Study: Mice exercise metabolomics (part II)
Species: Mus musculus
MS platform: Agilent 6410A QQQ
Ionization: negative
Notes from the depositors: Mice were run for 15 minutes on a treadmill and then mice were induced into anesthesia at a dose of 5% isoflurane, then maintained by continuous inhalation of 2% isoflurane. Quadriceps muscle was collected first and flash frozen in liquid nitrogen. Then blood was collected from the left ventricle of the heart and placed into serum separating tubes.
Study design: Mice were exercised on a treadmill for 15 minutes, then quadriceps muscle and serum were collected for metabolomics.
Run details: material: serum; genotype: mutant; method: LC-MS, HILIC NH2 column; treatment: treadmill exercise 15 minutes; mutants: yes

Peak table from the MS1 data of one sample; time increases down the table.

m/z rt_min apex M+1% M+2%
174.065 26.97 1.1e3 - -
430.981 26.97 1.1e3 - -
280.990 26.97 1.1e3 - -
236.189 26.97 8.3e2 - -
487.289 26.98 3.2e3 - -
433.301 26.98 2.5e3 - -
489.282 26.98 2.0e3 - -
134.898 26.98 1.1e3 - -
156.952 26.98 1.1e3 - -
473.285 26.98 1.0e3 - -
513.300 26.98 9.6e2 - -
116.967 26.98 8.9e2 - -
326.032 26.98 7.8e2 - -
199.176 27.00 1.6e3 - -
461.281 27.00 1.4e3 - -
644.962 27.00 1.4e3 - -
594.968 27.00 1.2e3 - -
250.986 27.00 1.1e3 - -
515.285 27.00 1.0e3 - -
263.062 27.00 9.3e2 - -
313.920 27.00 8.5e2 - -
186.979 27.00 8.2e2 - -
364.892 27.02 2.6e3 25 -
281.256 27.02 1.8e3 - -
192.075 27.02 1.0e3 - -
519.277 27.02 9.5e2 - -
530.319 27.02 8.3e2 - -
174.070 27.03 1.1e3 - -
694.955 27.03 8.5e2 - -
174.961 27.05 2.4e3 - -
227.209 27.05 2.3e3 - -
266.162 27.05 9.6e2 - -
694.965 27.05 8.8e2 - -
581.372 27.05 8.1e2 - -
439.114 27.05 7.8e2 - -
463.281 27.07 1.1e3 - -
447.281 27.07 1.0e3 - -
293.187 27.07 8.7e2 - -
449.297 27.08 1.3e3 - -
337.907 27.08 8.3e2 - -
